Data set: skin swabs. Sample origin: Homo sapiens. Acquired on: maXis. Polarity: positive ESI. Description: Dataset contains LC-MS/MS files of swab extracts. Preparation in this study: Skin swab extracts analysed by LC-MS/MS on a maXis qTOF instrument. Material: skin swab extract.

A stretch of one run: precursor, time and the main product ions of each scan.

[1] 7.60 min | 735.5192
mass/charge   intensity
   103.0740           4
   117.0906           9
   173.1492           4
   184.0748           4
   207.0326           4
   226.2152           4
   229.1774           4
   277.1364           4
   291.2284           6
   293.2293           4
   309.2772           4
   353.0816           5
   355.2849           4
   363.2206           4
   395.2816           6
   407.3092           4
   446.3197           5
   465.2388           5
   529.2885           6
   569.8619           6
   575.3854           4
   609.1390           4
   649.3008           4
   675.4758           4
   700.5836           4
   733.4304           4
   733.5099          14
   735.5251         100

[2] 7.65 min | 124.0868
mass/charge   intensity
    84.0448           9
   108.0596          14
   116.9603          13
   124.0884         100

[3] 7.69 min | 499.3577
mass/charge   intensity
    80.9499          12
   185.2229          13
   205.1252           7
   209.0416           7
   229.1204           9
   284.1769           9
   314.1287           7
   319.2512           9
   321.2234           6
   344.8905          17
   375.2268           2
   375.2517           2
   382.2744           8
   390.2993           7
   418.9754           8
   423.3536           8
   429.2494          13
   439.2271           4
   449.0837          12
   456.3451           5
   481.2459           6
   496.3317           7
   497.2887           5
   497.3526           7
   499.3611         100

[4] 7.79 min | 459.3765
mass/charge   intensity
    89.0625          28
   127.1171          29
   133.0879          19
   143.1062         100
   144.1072          19
   171.0937          28
   189.1649          23
   191.1788          37
   198.8620          18
   202.1681          20
   203.1819          30
   207.1721          16
   228.0651          14
   259.1630          18
   280.9956          19
   297.2243          20
   300.2026          17
   380.0139          14
   381.3132          17
   419.2890          19
   423.3690          23
   424.3559          17
   439.0762          14
   441.3703          86
   442.3831          16
   457.3007          30
   457.3536          75
   459.3829          44

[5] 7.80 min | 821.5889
mass/charge   intensity
   117.0949           3
   171.1735           3
   213.1036           3
   215.1430           3
   215.2138           2
   216.2054           3
   244.8508           2
   338.1891           3
   379.1778           2
   424.1331           3
   519.3080           2
   537.3463           2
   604.9030           4
   618.2505           2
   633.1673           2
   639.3680           3
   657.2780           2
   659.2961           3
   706.2163           2
   726.9072           3
   782.3723           2
   818.4474           3
   818.5030           3
   818.5449           3
   819.5206           4
   819.5828           9
   820.0394           2
   821.5914         100

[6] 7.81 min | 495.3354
mass/charge   intensity
    97.1086           8
   101.0974           6
   116.0875          15
   117.0934           8
   188.1260           8
   197.1230           8
   227.1216           8
   254.2513           6
   259.1581          10
   260.1772           9
   265.0647           9
   266.7738           8
   273.2490           9
   283.1709           7
   317.2014           6
   368.8038           5
   371.1788          13
   375.2867          10
   398.2886           6
   403.2286           6
   405.2801           6
   433.9236           9
   439.3166           6
   453.2759           7
   454.1202          11
   493.3383           6
   493.3775          11
   495.3383         100

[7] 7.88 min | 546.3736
mass/charge   intensity
   101.0981          10
   140.0686           5
   147.0980           7
   171.1719           7
   189.1081           7
   205.1438           7
   229.2130           8
   243.2321           6
   263.1791           6
   273.2492           5
   284.2858           6
   291.2848           5
   292.9023           7
   298.3484          24
   307.2164           6
   309.2448          10
   431.2638           6
   446.2749           5
   459.1530           6
   492.4508           7
   499.3557           6
   521.3511           6
   527.3882           9
   535.3837          10
   543.3820          20
   544.3733           8
   546.3701         100

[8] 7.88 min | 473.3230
mass/charge   intensity
    89.0599          19
   103.0789          30
   117.0960          25
   120.0669          21
   185.1833          26
   187.0204          19
   195.1140          25
   226.2095          15
   228.1229          40
   229.2007          22
   267.1819          15
   269.1780          20
   270.2684          19
   270.8774          23
   305.1544          15
   361.1969          25
   385.2564          16
   389.2317          24
   389.2756          19
   404.7414          26
   417.2516          24
   433.0556          22
   439.9305          12
   456.1427          13
   470.3059          12
   470.8597          21
   471.3171          21
   473.3257         100

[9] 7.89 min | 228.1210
mass/charge   intensity
   156.9817          13
   211.1614          15
   211.1845          10
   228.1236         100

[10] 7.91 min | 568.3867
mass/charge   intensity
    85.1047          17
   145.1298          12
   147.1035          20
   217.1013          22
   226.2151          14
   238.2329          14
   256.9992          15
   267.1602          13
   307.7048          16
   311.3224          15
   313.3561          13
   314.3351          13
   342.0105          12
   391.2085          11
   391.9327          10
   417.2687          11
   425.3407          14
   477.3248          20
   486.3722          12
   527.4062          15
   551.4532          10
   565.3782          16
   565.6401          15
   565.9343          16
   566.6107          43
   566.6514          22
   566.8060          12
   568.3864         100

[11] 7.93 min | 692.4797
mass/charge   intensity
   115.0741          27
   131.1155          41
   177.1188          37
   211.1428          38
   234.1665          29
   255.1436          46
   313.1345          24
   315.1528          28
   397.3486          24
   411.1491          32
   447.1182          24
   492.2700          28
   511.3404          31
   534.3406          31
   536.3752          35
   547.3354          25
   553.3696          31
   559.3159          30
   574.2244          29
   591.3574          37
   620.3804          31
   648.6453          23
   649.9356          24
   663.9130          25
   688.9597          31
   689.4810          59
   689.9739          24
   690.4754         100

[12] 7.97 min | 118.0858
mass/charge   intensity
    98.9550          19
   118.0863         100

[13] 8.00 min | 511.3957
mass/charge   intensity
    93.0688          20
   102.1054          27
   103.0771          19
   117.0896          30
   134.0673          28
   135.0827          18
   145.1180          16
   163.1125          17
   164.1126          26
   210.0947          24
   243.1712          16
   251.1629          15
   254.0062          19
   261.2245         100
   262.2147          41
   287.2224          20
   287.2603          21
   311.3404          18
   312.2385          18
   319.2607          93
   388.2469          16
   395.1189          22
   496.8264          27
   497.3775          19
   509.3254          15
   509.3751          23
   509.4121          20
   511.4023          41

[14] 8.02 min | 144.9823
mass/charge   intensity
   121.9663         100
   131.9614          56
   132.9701          24
   144.9851          89

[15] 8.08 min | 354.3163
mass/charge   intensity
    85.1008           2
    95.0175           2
    97.0477           4
    98.0418           3
    99.0640           7
   101.0433           6
   101.0757           2
   111.0668           3
   113.0789           5
   117.0749           5
   117.0912           2
   129.0762           2
   131.0919           5
   157.1056           2
   174.9529           2
   185.1676           2
   295.2779           7
   296.2855           2
   313.2902          22
   314.2928           5
   315.3065           2
   331.3032          58
   332.3040          14
   333.3038           2
   338.3133           2
   344.7386           2
   354.3173         100

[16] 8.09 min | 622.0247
mass/charge   intensity
   101.0590          10
   103.0746           9
   159.1022          11
   205.9868           7
   215.1990          11
   228.9064           7
   257.1902          10
   257.2457           8
   259.2317           7
   274.9371           6
   275.2326           7
   311.2853           9
   314.7732           7
   317.1596           8
   331.9410           9
   351.9636           7
   384.0380           9
   388.2000           7
   393.9685           9
   433.9193           7
   435.2508           8
   475.3119           7
   505.3290           8
   546.3470           7
   580.7675           8
   612.3594           6
   619.4208          42
   622.0242         100

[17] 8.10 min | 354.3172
mass/charge   intensity
    75.0263           2
    77.0044           3
   103.0602           2
   107.0565           2
   111.0603           3
   111.1196           2
   113.0784           7
   117.0719           3
   129.0727           2
   137.0879           3
   142.0744           3
   157.1131           3
   219.1359           3
   295.2576           2
   296.2823           4
   306.2249           2
   312.8757           2
   313.2912          25
   314.2952           7
   331.2598           4
   331.3027          63
   332.3060          13
   336.3116           3
   338.3207           2
   349.3053           2
   354.3195         100

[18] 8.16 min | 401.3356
mass/charge   intensity
    95.0873          10
   105.0976          20
   107.0844          13
   193.1938          12
   201.1482          12
   209.1572          11
   211.1479          16
   215.2001           9
   218.0047          10
   226.2183           9
   228.1185          23
   229.1710           4
   255.0588           5
   265.2552           9
   270.2491           7
   317.1500          16
   382.4353           3
   384.3289          26
   399.2344          12
   401.3392         100

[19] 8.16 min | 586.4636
mass/charge   intensity
   101.0943          13
   117.0843          10
   127.1514          12
   147.1057           9
   193.1205           8
   257.2463           9
   261.2216         100
   262.2235          16
   283.1908           9
   300.7991           7
   305.2158           7
   319.2631          22
   377.3053          14
   378.2995          16
   399.2599           9
   430.2898           8
   443.3006           8
   445.2886           9
   453.3639           6
   484.3862           7
   493.3783           7
   532.8490           8
   546.2805           9
   547.3280          10
   548.5347           7
   562.2222          10
   569.4438          36
   586.4605          23

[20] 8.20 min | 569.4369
mass/charge   intensity
   117.0896          12
   127.1515          10
   131.1054           8
   163.1116          11
   175.1345          11
   191.1274          10
   221.1618           7
   235.1699          15
   243.2325           8
   251.1694          13
   261.2248         100
   262.2226          11
   291.9000           8
   319.2640          41
   320.2762          10
   321.2703           8
   377.3099           7
   383.2542          10
   408.2358           6
   440.9632           7
   454.9479           9
   475.9551           7
   489.2118           6
   566.6187          27
   567.0322          10
   567.6259          19
   567.8890           6
   569.4435          61

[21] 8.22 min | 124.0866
mass/charge   intensity
    83.0625           2
   124.0870         100

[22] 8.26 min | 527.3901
mass/charge   intensity
   131.1075          55
   161.1202          28
   199.1107          17
   204.1526          19
   228.1241          45
   279.1734           4
   293.7176          27
   301.2171          16
   326.1684          24
   357.9963           8
   372.2437          18
   372.7492          12
   396.7186          20
   443.3643          27
   483.4220          17
   493.4609          21
   506.0384           5
   507.4172          16
   523.5881          16
   524.3702         100
   524.4777          27
   524.5713          13
   524.8569          56
   525.3719          47
   525.4284          16
   525.8658          19

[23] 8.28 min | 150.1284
mass/charge   intensity
   112.9466          26
   114.0856          26
   133.0813         100

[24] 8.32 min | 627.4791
mass/charge   intensity
   117.0908          10
   127.1494           7
   128.1473           7
   163.1113           6
   175.1110           6
   193.1210          16
   219.1467           6
   223.8855           7
   235.1499           6
   235.1805           9
   261.2220         100
   262.2192          29
   291.2156          12
   293.0810           8
   294.2069           6
   301.2701           9
   303.1521           6
   308.0201           7
   319.2621          60
   320.2682          24
   371.1017           6
   377.3005          14
   469.1698           6
   480.3654           6
   571.3356          10
   598.9055           8
   611.0546           7
   625.4166           8

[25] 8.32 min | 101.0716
mass/charge   intensity
   101.0735         100

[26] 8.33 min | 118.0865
mass/charge   intensity
   118.0885         100

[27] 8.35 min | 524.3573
mass/charge   intensity
    99.0792           6
   115.1135           4
   133.0852           8
   136.0742           5
   173.1482           2
   217.0559           7
   227.2486           6
   231.1060           7
   241.2347           4
   246.9377           5
   289.2328           7
   301.1794           6
   385.2520           5
   387.2298           5
   407.8993           4
   443.3647           4
   479.8530           3
   481.2762           4
   491.2604           4
   505.3398           4
   507.4009           4
   508.4123           6
   522.2887           5
   522.5965           5
   524.3601         100

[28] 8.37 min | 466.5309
mass/charge   intensity
    82.9436           5
    90.9808           4
    97.1046           5
   228.1224           4
   230.1536           1
   271.8886           1
   296.3246           4
   328.9207           3
   333.0599           4
   344.1022           1
   410.0923           1
   447.6900           3
   448.3741           3
   464.4650           4
   464.9366           2
   466.5365         100

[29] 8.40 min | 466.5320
mass/charge   intensity
   128.1060           5
   140.0084           7
   144.1119           3
   163.1506           6
   207.1900           3
   237.0907           7
   269.2447           1
   300.8003           1
   309.1693           4
   329.8749           2
   372.0935           4
   437.3529           5
   463.3468           3
   464.2903          14
   466.5349         100

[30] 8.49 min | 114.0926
mass/charge   intensity
    83.0588          13
   114.0910         100

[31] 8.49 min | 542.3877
mass/charge   intensity
    89.0629          42
   115.1140          64
   117.0923          34
   159.1350          38
   165.0916          29
   173.1510         100
   175.0169          27
   175.1321          43
   179.1365          26
   239.1517          33
   261.1513          26
   290.2430          31
   327.9729          27
   361.8000          31
   380.7844          31
   389.2582          42
   400.8751          29
   411.8350          32
   426.0645          29
   429.2840          34
   449.3883          25
   485.3221          30
   487.3605          25
   488.2334          27
   503.3427          38
   536.2289          26
   539.4056          31
   540.4196          29

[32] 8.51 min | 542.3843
mass/charge   intensity
    81.0323          32
    99.0824          21
   115.1119         100
   116.1183          18
   117.0888          69
   173.1525          38
   173.1921          21
   193.0526          13
   200.8475          14
   210.1078          19
   228.1236          17
   231.1994          37
   233.1701          13
   234.1790          13
   239.1259          15
   244.1835          18
   255.1524          13
   258.1659          19
   290.2824          19
   323.1822          17
   389.2743          19
   427.2949          15
   429.2827          32
   487.3884          21
   515.4035          13
   519.3045          23
   539.4105          14
   540.5549          33

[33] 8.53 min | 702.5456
mass/charge   intensity
   127.1477           8
   135.0789          13
   165.0906           6
   175.1104          19
   175.1345          16
   191.1202          14
   240.9342           8
   260.9751           7
   261.2210          82
   262.2241          29
   273.1822          12
   301.2545           7
   319.2556          16
   337.2306           6
   365.2027           7
   384.3193           6
   467.3160           9
   563.3983           8
   607.4186          10
   609.6100           9
   659.4391          10
   660.4463          15
   685.5249          40
   686.5236          23
   699.4723          17
   699.9888          24
   700.4751          15
   702.5527         100

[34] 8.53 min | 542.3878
mass/charge   intensity
   115.1138         100
   117.0906          82
   173.1532          96
   175.1310          27
   176.1382          22
   231.1985          49
   241.1450          26
   243.1722          38
   251.1972          28
   254.8216          25
   257.2487          31
   258.1095          16
   272.1922          23
   277.1989          25
   282.2802          23
   287.0124          24
   311.2187          23
   347.2855          46
   371.2362          12
   425.3337          30
   427.2937          23
   447.2941          15
   462.2622          27
   485.3527          39
   486.3440          28
   539.4235          22
   539.5370          17
   540.5493          14

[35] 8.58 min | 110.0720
mass/charge   intensity
   109.0762          22
   110.0690         100

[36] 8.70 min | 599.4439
mass/charge   intensity
   147.1068          16
   155.1066          12
   161.1155          15
   173.1593          11
   175.1344          10
   179.0045          17
   195.0056          23
   197.0061          13
   206.0210          20
   228.1261          22
   242.8528          14
   249.1632          16
   271.1551          11
   279.0998          12
   297.2198          13
   299.0776          21
   299.1812          19
   350.2163          19
   393.2008          10
   396.9707          19
   427.3200          14
   456.3730          12
   485.3561          13
   486.9485          12
   565.3494          13
   596.3783          15
   597.3187          13
   599.4473         100

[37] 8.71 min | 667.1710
mass/charge   intensity
   133.0919          11
   139.0528          13
   162.9106          10
   221.0827          20
   223.0621          17
   225.0410          10
   226.0346          12
   239.0943          13
   240.0949          10
   285.0081          11
   287.0322          10
   303.1411          10
   342.0159          10
   343.0048          16
   355.0693          45
   357.0808          12
   358.9769          10
   359.0280          43
   373.2205          15
   419.9992          12
   428.2244          10
   429.0861         100
   430.0969          43
   431.1017          10
   451.0074          14
   520.8082          11
   643.5889          14
   664.4432          13

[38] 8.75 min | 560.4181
mass/charge   intensity
   101.0983          95
   103.0758          31
   117.0916         100
   125.0709          23
   133.0890          38
   173.1527          48
   174.1520          27
   175.1324          72
   219.1758          18
   219.9810          31
   225.0395          23
   228.1202          95
   233.1726          18
   254.0307          16
   254.2069          21
   298.0949          27
   392.9330          25
   395.2704          18
   441.3016          25
   442.2956          16
   447.2708          14
   461.3161          16
   498.9218          19
   502.3882          18
   522.3708          19
   543.4118          19
   557.4329          70
   558.4507          15

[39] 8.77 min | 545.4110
mass/charge   intensity
   124.0858          41
   182.9794          34
   228.1205         100
   277.2104          35
   298.3433          23
   298.8461          41
   321.0921          25
   376.3192          14
   377.8441          20
   379.9968          25
   384.2140           8
   392.9559          26
   425.0345          16
   429.1628          20
   441.2983          23
   463.1358          26
   464.6832          21
   483.9960          22
   492.8040          20
   502.3618          24
   514.2276          21
   515.3437          31
   519.4749          21
   525.4733          33
   542.5701          21
   543.5674          26

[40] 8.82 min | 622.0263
mass/charge   intensity
   173.1534           9
   199.0930          10
   225.9238           6
   229.1215           5
   245.0566           8
   267.9400           7
   285.8073           7
   309.9561          10
   310.9328           7
   319.8562           7
   323.1209           7
   331.9523          14
   415.9852          11
   441.3092           6
   455.9906           6
   464.0388           6
   475.0086           8
   475.9898           9
   476.9692           9
   561.5213           7
   585.3792           8
   595.0416           6
   603.4832           7
   619.4364          14
   619.5478           8
   619.7438           6
   620.4969           7
   622.0316         100

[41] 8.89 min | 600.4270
mass/charge   intensity
    81.0361          37
   101.0951          12
   115.1123          61
   117.0904          32
   117.1167          12
   166.1235          10
   169.1847          10
   173.1527         100
   175.1339          28
   190.8991          11
   214.1659          19
   215.2057          11
   228.1195          18
   231.1948          24
   233.1764          30
   236.0233          13
   250.2007          15
   255.1572          11
   275.2549          13
   312.2274          11
   313.0277          11
   331.2125          14
   347.2883          20
   369.2650          10
   427.3017          14
   445.3212          16
   487.3108          16
   545.8899          16

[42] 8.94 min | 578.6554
mass/charge   intensity
   161.0173           4
   226.0117           4
   254.8366           2
   257.2479           2
   280.2654           6
   281.2518           4
   281.2981           2
   284.0493           2
   298.3409           5
   299.3530           1
   307.2461           3
   324.2832           4
   326.3696           3
   344.3201           2
   380.0765           2
   441.2838           3
   475.3914           1
   509.2929           3
   516.5235           2
   534.3007           3
   535.5200           2
   541.3912           2
   563.0618           3
   575.4083          10
   575.4926           2
   576.4022           2
   576.5095           3
   578.6608         100

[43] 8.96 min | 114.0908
mass/charge   intensity
    75.0463           3
   114.0936         100

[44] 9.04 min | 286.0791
mass/charge   intensity
    80.9467          19
   116.1108          21
   155.1403          18
   201.1187           8
   215.8819          19
   228.1212         100
   228.1708          22
   245.8835          25
   245.9337           4
   259.7101           4
   261.9014          11
   263.8845           5

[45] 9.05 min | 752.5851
mass/charge   intensity
   165.1771           3
   227.1994         100
   228.2019          23
   267.0007           3
   621.4278           4
   750.5239           3
   752.5837          39

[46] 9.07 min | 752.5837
mass/charge   intensity
   215.1442           3
   227.2012         100
   228.2029          28
   480.3070           3
   539.4279           4
   640.4408           4
   749.5120           4
   750.1772           3
   752.5862          40

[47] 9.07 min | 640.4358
mass/charge   intensity
   113.0689           2
   115.1164           2
   173.1536           2
   175.1427           4
   214.1515           3
   231.1969           3
   233.1732           3
   243.1755           2
   244.0618           2
   273.2030           2
   284.7933           2
   289.2235           2
   298.1884           2
   302.2210           4
   307.2442           2
   311.2941           2
   372.9619           2
   435.3392           1
   443.2804           1
   488.3275           2
   506.3487           2
   524.0150           2
   620.6335           2
   623.3176           2
   629.4669           3
   637.9663           3
   638.4827           3
   640.4438         100

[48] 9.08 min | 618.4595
mass/charge   intensity
    88.0510          22
   115.0774          17
   115.1144          40
   116.1144          20
   117.0905         100
   173.1539          65
   175.1339          39
   205.9867          16
   228.1240          33
   231.2041          18
   232.1944          26
   233.1849          35
   251.1920          23
   292.2097          28
   294.1758          22
   318.8005          19
   333.8592          26
   333.9406          27
   351.9601          18
   377.9729          20
   408.3080          34
   414.9604          17
   416.7663          16
   465.3415          22
   477.9890          18
   489.7278          17
   543.4230          16
   615.5795          28

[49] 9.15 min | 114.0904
mass/charge   intensity
    84.0598          14
   114.0887         100

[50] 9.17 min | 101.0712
mass/charge   intensity
   100.0758          18
   100.1117          30
   101.0715         100

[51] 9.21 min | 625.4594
mass/charge   intensity
   173.1194           3
   173.1395           3
   229.1194           3
   229.9223           3
   288.0807           4
   300.1264           2
   331.9410           3
   334.9344           3
   345.2572           2
   403.2341           2
   407.2734           3
   413.9641           3
   417.1228           3
   422.8923           3
   425.2888           2
   484.3820           3
   487.4310           2
   505.3344           3
   520.9092           4
   535.9153           3
   540.0225           5
   622.0335          14
   622.1701           4
   623.0436           5
   623.2327           5
   623.5089           4
   623.5835           3
   625.4609         100
